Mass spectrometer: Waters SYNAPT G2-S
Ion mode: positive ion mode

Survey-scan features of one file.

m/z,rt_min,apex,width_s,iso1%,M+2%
282.117,1.00,1.9e3,20,-,-
160.096,1.00,1.6e3,9,-,-
114.091,1.00,7.0e2,15,-,-
172.076,1.00,5.8e2,14,-,-
836.232,1.00,5.5e2,12,-,-
254.156,1.00,4.8e2,9,-,-
283.128,1.00,4.8e2,7,-,-
220.097,1.00,4.5e2,4,-,-
612.180,1.01,1.7e3,12,45,-
250.045,1.01,1.1e3,19,-,-
536.162,1.01,1.1e3,15,57,-
455.105,1.01,1.0e3,19,-,-
185.092,1.01,9.6e2,14,-,-
127.050,1.01,9.5e2,5,-,-
282.110,1.01,8.3e2,26,-,-
247.107,1.01,7.3e2,13,-,-
186.092,1.01,6.5e2,7,-,-
138.044,1.01,5.5e2,16,-,-
265.079,1.01,5.4e2,7,-,-
159.116,1.01,5.2e2,7,-,-
119.069,1.01,4.4e2,13,-,-
611.183,1.03,2.0e3,12,-,-
761.218,1.03,1.5e3,14,67,-
130.065,1.03,1.4e3,18,-,-
300.917,1.03,1.2e3,14,-,-
550.625,1.03,1.0e3,16,-,-
355.070,1.03,6.9e2,10,-,-
305.302,1.03,6.7e2,19,-,-
240.099,1.03,6.1e2,11,-,-
281.051,1.03,5.9e2,17,-,-
299.126,1.03,4.8e2,14,-,-
268.299,1.05,1.0e3,13,-,-
156.065,1.05,9.6e2,11,-,-
225.007,1.05,7.9e2,11,-,-
194.103,1.05,7.9e2,7,-,-
205.098,1.05,6.5e2,33,-,-
135.055,1.05,5.9e2,17,-,-
415.034,1.05,5.0e2,6,-,-
186.076,1.05,4.7e2,7,-,-
224.067,1.05,4.7e2,14,-,-
163.086,1.07,1.7e3,13,-,-
182.100,1.07,9.1e2,13,-,-
487.505,1.07,7.9e2,16,-,-
178.097,1.07,6.2e2,33,-,-
328.212,1.07,5.6e2,8,-,-
230.247,1.07,4.5e2,7,-,-
177.127,1.08,1.8e3,13,-,-
515.536,1.08,1.2e3,17,-,-
126.055,1.08,9.1e2,15,-,-
284.944,1.08,7.2e2,13,-,-
121.076,1.08,6.3e2,23,-,-
133.076,1.08,5.6e2,16,-,-
158.095,1.08,4.4e2,15,-,-
195.077,1.11,1.2e3,13,-,-
209.091,1.11,8.8e2,13,-,-
237.134,1.11,8.6e2,39,-,-
113.071,1.11,7.4e2,24,-,-
165.066,1.11,6.6e2,8,-,-
164.081,1.11,6.5e2,21,-,-
313.133,1.11,6.2e2,12,-,-
153.127,1.11,6.0e2,13,-,-
551.630,1.11,5.9e2,12,-,-
342.077,1.11,4.9e2,9,-,-
412.139,1.11,4.9e2,8,-,-
309.144,1.13,2.3e3,13,30,-
112.087,1.13,1.9e3,22,-,-
136.087,1.13,1.6e3,20,-,-
380.109,1.13,1.3e3,7,-,-
253.061,1.13,1.3e3,19,-,-
125.047,1.13,1.1e3,11,-,-
314.134,1.13,8.1e2,11,-,-
126.067,1.13,7.9e2,18,-,-
499.062,1.13,6.6e2,13,-,-
251.161,1.13,6.3e2,11,-,-
296.126,1.13,6.3e2,18,-,-
327.177,1.13,5.7e2,30,-,-
396.086,1.13,5.7e2,13,-,-
180.065,1.13,5.6e2,10,-,-
137.070,1.13,5.4e2,11,-,-
248.113,1.13,5.3e2,27,-,-
149.071,1.15,2.3e3,10,-,-
365.110,1.15,2.3e3,11,24,-
266.018,1.15,1.9e3,19,-,-
349.136,1.15,1.8e3,12,-,-
324.120,1.15,1.6e3,20,-,-
237.123,1.15,1.5e3,12,-,-
346.081,1.15,1.4e3,7,-,-
331.126,1.15,1.2e3,12,-,-
280.094,1.15,1.1e3,11,-,-
309.177,1.15,1.1e3,15,-,-
212.091,1.15,8.7e2,29,-,-
411.197,1.15,8.4e2,25,-,-
417.132,1.15,7.9e2,16,-,-
260.125,1.15,7.7e2,11,-,-
515.092,1.15,7.7e2,17,-,-
423.138,1.15,7.6e2,21,-,-
311.124,1.15,7.2e2,36,-,-
397.089,1.15,6.9e2,8,-,-
325.142,1.15,6.5e2,16,-,-
383.129,1.15,6.4e2,25,-,-
380.094,1.15,6.3e2,37,-,-
156.113,1.15,6.0e2,24,-,-
247.136,1.15,5.9e2,24,-,-
240.085,1.15,5.4e2,9,-,-
423.197,1.15,5.1e2,18,-,-
293.112,1.15,5.1e2,9,-,-
244.036,1.15,4.8e2,9,-,-
254.138,1.15,4.6e2,17,-,-
281.992,1.16,2.3e3,11,-,-
294.110,1.16,2.2e3,12,31,-
175.126,1.16,1.6e3,8,-,-
471.079,1.16,1.5e3,16,-,-
369.114,1.16,1.3e3,8,-,-
179.081,1.16,1.1e3,25,-,-
330.107,1.16,1.0e3,11,-,-
401.155,1.16,9.9e2,13,-,-
252.084,1.16,8.9e2,20,-,-
255.133,1.16,8.6e2,25,-,-
185.080,1.16,7.5e2,10,-,-
509.048,1.16,6.6e2,12,-,-
399.104,1.16,6.6e2,29,-,-
381.113,1.16,6.4e2,12,-,-
535.169,1.16,6.3e2,11,-,-
307.089,1.16,5.8e2,7,-,-
401.118,1.16,5.7e2,9,-,-
284.008,1.16,5.2e2,9,-,-
487.056,1.16,5.2e2,15,-,-
402.096,1.16,5.2e2,15,-,-
323.082,1.16,5.0e2,18,-,-
513.188,1.16,4.8e2,7,-,-
262.107,1.16,4.5e2,9,-,-
301.107,1.16,4.4e2,11,-,-
308.146,1.18,2.0e3,28,-,-
385.088,1.18,1.5e3,7,-,-
180.088,1.18,1.5e3,27,-,-
146.071,1.18,1.2e3,24,-,-
141.085,1.18,1.0e3,15,-,-
413.211,1.18,6.3e2,7,-,-
515.096,1.18,5.5e2,9,-,-
429.187,1.18,5.1e2,10,-,-
381.151,1.18,5.1e2,11,-,-
148.040,1.18,4.9e2,10,-,-
441.151,1.18,4.9e2,20,-,-
546.127,1.18,4.4e2,12,-,-
321.029,1.18,4.4e2,21,-,-
371.072,1.20,2.1e3,22,-,-
253.119,1.20,1.6e3,32,-,-
345.166,1.20,1.4e3,13,-,-
387.161,1.20,1.3e3,35,-,-
427.171,1.20,1.2e3,17,-,-
197.092,1.20,1.1e3,10,-,-
325.151,1.20,9.5e2,12,-,-
396.068,1.20,8.4e2,24,-,-
339.084,1.20,8.1e2,23,-,-
239.103,1.20,8.0e2,37,-,-
698.132,1.20,7.9e2,21,-,-
397.123,1.20,7.7e2,13,-,-
435.137,1.20,7.6e2,15,-,-
375.098,1.20,6.5e2,26,-,-
313.137,1.20,6.4e2,8,-,-
714.109,1.20,6.3e2,12,-,-
347.098,1.20,6.2e2,13,-,-
456.124,1.20,6.2e2,18,-,-
234.084,1.20,5.9e2,12,-,-
323.109,1.20,5.7e2,28,-,-
402.173,1.20,5.1e2,8,-,-
343.151,1.20,4.4e2,8,-,-
251.164,1.20,4.4e2,11,-,-
182.080,1.21,2.3e3,13,-,-
329.192,1.21,2.2e3,16,20,-
270.076,1.21,2.2e3,24,19,-
343.114,1.21,2.0e3,7,19,-
327.140,1.21,1.5e3,12,-,-
403.135,1.21,1.4e3,10,-,-
106.065,1.21,1.0e3,11,-,-
286.050,1.21,9.5e2,23,-,-
265.079,1.21,9.0e2,8,-,-
387.140,1.21,8.1e2,16,-,-
470.138,1.21,7.6e2,13,-,-
193.072,1.21,6.8e2,25,-,-
190.134,1.21,6.5e2,28,-,-
493.073,1.21,6.3e2,16,-,-
325.121,1.21,6.0e2,9,-,-
472.081,1.21,5.8e2,22,-,-
412.132,1.21,5.7e2,9,-,-
373.182,1.21,5.5e2,38,-,-
291.098,1.21,5.5e2,11,-,-
439.169,1.21,5.2e2,11,-,-
343.045,1.21,4.7e2,14,-,-
676.141,1.21,4.4e2,9,-,-
372.237,1.23,1.8e3,32,-,-
251.090,1.23,1.6e3,13,-,-
339.104,1.23,1.0e3,7,-,-
366.057,1.23,7.8e2,20,-,-
426.156,1.23,7.4e2,17,-,-
249.109,1.23,6.6e2,33,-,-
140.101,1.23,6.2e2,22,-,-
265.062,1.23,4.6e2,17,-,-
251.125,1.23,4.4e2,4,-,-
459.125,1.23,4.3e2,15,-,-
310.163,1.25,2.2e3,13,-,-
120.056,1.25,2.0e3,16,-,-
325.088,1.25,1.8e3,27,-,-
244.093,1.25,1.6e3,14,-,-
172.040,1.25,1.5e3,15,-,-
326.195,1.25,1.3e3,23,-,-
290.098,1.25,9.5e2,18,-,-
355.078,1.25,8.4e2,7,-,-
227.101,1.25,7.7e2,28,-,-
290.079,1.25,7.6e2,13,-,-
355.171,1.25,7.5e2,17,-,-
389.156,1.25,6.4e2,11,-,-
347.144,1.25,4.7e2,11,-,-
220.097,1.25,4.7e2,14,-,-
170.118,1.25,4.3e2,7,-,-
341.062,1.27,1.1e3,24,-,-
371.146,1.27,8.2e2,12,-,-
272.091,1.27,8.1e2,18,-,-
357.150,1.27,7.7e2,14,-,-
352.170,1.27,4.4e2,14,-,-
309.109,1.28,1.4e3,13,32,-
100.036,1.28,8.0e2,11,-,-
373.124,1.28,6.5e2,21,-,-
321.166,1.28,6.2e2,27,-,-
198.075,1.28,5.8e2,13,-,-
156.085,1.28,5.5e2,9,-,-
316.145,1.28,5.1e2,16,-,-
306.074,1.28,4.5e2,6,-,-
212.123,1.30,2.0e3,33,-,-
143.041,1.30,1.9e3,14,-,-
355.099,1.30,1.8e3,27,-,-
304.060,1.30,1.6e3,15,-,-
293.135,1.30,1.6e3,14,-,-
134.071,1.30,1.3e3,21,-,-
225.086,1.30,4.7e2,8,-,-
348.114,1.32,1.7e3,16,38,-
226.068,1.32,1.6e3,21,-,-
251.150,1.32,1.5e3,14,-,-
367.077,1.32,1.3e3,12,-,-
256.114,1.32,1.2e3,19,-,-
381.130,1.32,1.1e3,4,-,-
289.084,1.32,1.1e3,14,-,-
271.059,1.32,1.0e3,6,-,-
351.103,1.32,1.0e3,8,-,-
282.120,1.32,8.4e2,9,-,-
273.095,1.32,7.6e2,11,-,-
244.028,1.32,7.0e2,10,-,-
472.102,1.32,6.1e2,10,-,-
337.139,1.32,5.9e2,19,-,-
285.132,1.32,4.9e2,9,-,-
439.108,1.32,4.7e2,10,-,-
246.097,1.32,4.6e2,9,-,-
319.150,1.32,4.5e2,23,-,-
283.051,1.33,1.4e3,21,-,-
243.065,1.33,1.0e3,7,-,-
300.084,1.33,9.2e2,22,-,-
150.066,1.33,7.0e2,23,-,-
294.136,1.33,5.8e2,18,-,-
215.069,1.33,5.7e2,5,-,-
244.081,1.33,5.5e2,27,-,-
172.133,1.33,4.9e2,14,-,-
307.093,1.33,4.8e2,7,-,-
304.115,1.33,4.7e2,10,-,-
289.069,1.33,4.4e2,12,-,-
194.117,1.35,1.8e3,6,-,-
306.041,1.35,7.9e2,8,-,-
372.078,1.35,5.3e2,18,-,-
277.139,1.35,4.6e2,9,-,-
267.077,1.38,1.9e3,27,-,-
212.103,1.38,1.5e3,5,-,-
322.104,1.38,4.9e2,23,-,-
284.110,1.40,1.7e3,27,-,-
170.092,1.40,9.4e2,13,-,-
155.118,1.40,9.4e2,5,-,-
331.079,1.40,7.9e2,22,-,-
489.039,1.40,6.6e2,13,-,-
351.105,1.40,6.5e2,5,-,-
497.149,1.40,5.3e2,27,-,-
276.082,1.41,1.0e3,12,-,-
283.978,1.41,1.0e3,12,-,-
268.093,1.41,9.6e2,15,-,-
254.099,1.41,7.6e2,15,-,-
249.134,1.41,6.7e2,17,-,-
153.102,1.41,5.7e2,8,-,-
451.083,1.41,4.7e2,11,-,-
292.058,1.41,4.4e2,13,-,-
270.094,1.43,1.0e3,15,-,-
249.069,1.43,6.5e2,23,-,-
421.123,1.43,5.5e2,17,-,-
105.070,1.43,5.2e2,14,-,-
375.140,1.43,4.4e2,13,-,-
425.155,1.45,2.0e3,25,-,-
374.120,1.45,1.5e3,11,-,-
230.092,1.45,1.3e3,12,-,-
299.952,1.45,1.1e3,14,-,-
317.099,1.45,7.4e2,16,-,-
455.072,1.45,7.3e2,7,-,-
273.092,1.45,7.0e2,14,-,-
269.992,1.45,6.4e2,7,-,-
437.099,1.45,5.7e2,8,-,-
286.089,1.45,5.6e2,4,-,-
410.183,1.45,5.5e2,31,-,-
337.161,1.45,5.3e2,10,-,-
416.263,1.45,5.2e2,21,-,-
290.135,1.45,4.5e2,13,-,-
168.101,1.45,4.4e2,12,-,-
246.022,1.47,1.9e3,13,-,-
413.119,1.47,1.7e3,11,21,-
151.123,1.47,1.6e3,11,-,-
123.079,1.47,1.2e3,11,-,-
212.164,1.47,1.2e3,6,-,-
248.103,1.47,1.2e3,8,-,-
216.063,1.47,1.1e3,13,-,-
345.130,1.47,1.0e3,10,-,-
209.128,1.47,9.3e2,13,-,-
148.075,1.47,9.1e2,7,-,-
283.124,1.47,8.1e2,10,-,-
265.112,1.47,8.0e2,7,-,-
358.148,1.47,7.9e2,5,-,-
365.113,1.47,7.7e2,7,-,-
297.167,1.47,7.7e2,28,-,-
389.157,1.47,7.4e2,11,-,-
207.149,1.47,7.4e2,15,-,-
214.107,1.47,7.4e2,11,-,-
370.959,1.47,6.9e2,12,-,-
234.084,1.47,6.8e2,8,-,-
246.110,1.47,6.6e2,15,-,-
284.091,1.47,6.5e2,26,-,-
198.112,1.47,5.7e2,11,-,-
152.082,1.47,5.6e2,41,-,-
423.197,1.47,5.6e2,9,-,-
285.074,1.47,5.6e2,7,-,-
326.134,1.47,5.5e2,8,-,-
356.242,1.47,5.4e2,13,-,-
287.109,1.47,5.2e2,14,-,-
193.097,1.47,5.1e2,12,-,-
322.128,1.47,5.0e2,22,-,-
172.096,1.47,4.9e2,12,-,-
231.083,1.47,4.7e2,16,-,-
154.086,1.47,4.5e2,9,-,-
361.125,1.47,4.5e2,7,-,-
269.136,1.47,4.5e2,8,-,-
184.133,1.47,4.4e2,7,-,-
287.145,1.48,1.5e3,29,-,-
137.060,1.48,1.5e3,9,-,-
163.123,1.48,1.3e3,8,-,-
210.075,1.48,1.2e3,8,-,-
163.075,1.48,1.0e3,6,-,-
207.115,1.48,8.1e2,12,-,-
282.108,1.48,7.8e2,8,-,-
226.180,1.48,7.7e2,12,-,-
194.081,1.48,7.5e2,16,-,-
200.091,1.48,6.4e2,33,-,-
185.099,1.48,6.4e2,14,-,-
215.103,1.48,6.3e2,13,-,-
140.034,1.48,6.0e2,14,-,-
232.154,1.48,6.0e2,8,-,-
265.063,1.48,6.0e2,9,-,-
203.062,1.48,5.9e2,27,-,-
249.124,1.48,5.9e2,17,-,-
223.144,1.48,5.8e2,9,-,-
417.125,1.48,5.6e2,12,-,-
202.107,1.48,5.5e2,7,-,-
216.101,1.48,5.4e2,20,-,-
284.148,1.48,5.1e2,8,-,-
279.135,1.48,4.9e2,8,-,-
176.043,1.48,4.8e2,8,-,-
268.004,1.48,4.5e2,17,-,-
261.122,1.48,4.4e2,7,-,-
272.109,1.48,4.3e2,13,-,-
122.024,1.50,1.9e3,17,-,-
188.073,1.50,1.5e3,9,-,-
166.086,1.50,1.5e3,14,-,-
267.134,1.50,1.4e3,30,-,-
284.331,1.50,1.4e3,26,-,-
200.106,1.50,1.1e3,13,-,-
279.093,1.50,8.1e2,28,-,-
308.086,1.50,7.9e2,14,-,-
195.102,1.50,7.3e2,9,-,-
112.076,1.50,7.2e2,19,-,-
303.140,1.50,7.1e2,6,-,-
127.123,1.50,6.8e2,9,-,-
388.392,1.50,6.8e2,24,-,-
228.098,1.50,5.8e2,24,-,-
186.088,1.50,5.7e2,20,-,-
254.138,1.50,5.4e2,17,-,-
417.115,1.50,5.4e2,16,-,-
178.122,1.50,5.3e2,17,-,-
154.051,1.50,4.7e2,9,-,-
262.109,1.50,4.6e2,7,-,-
191.106,1.50,4.6e2,14,-,-
208.096,1.52,1.6e3,10,-,-
240.268,1.52,1.6e3,25,-,-
832.237,1.52,1.4e3,24,-,-
515.536,1.52,1.4e3,28,-,-
197.103,1.52,1.3e3,25,-,-
248.126,1.52,1.1e3,9,-,-
301.125,1.52,1.0e3,13,-,-
138.055,1.52,9.8e2,15,-,-
283.074,1.52,8.7e2,31,-,-
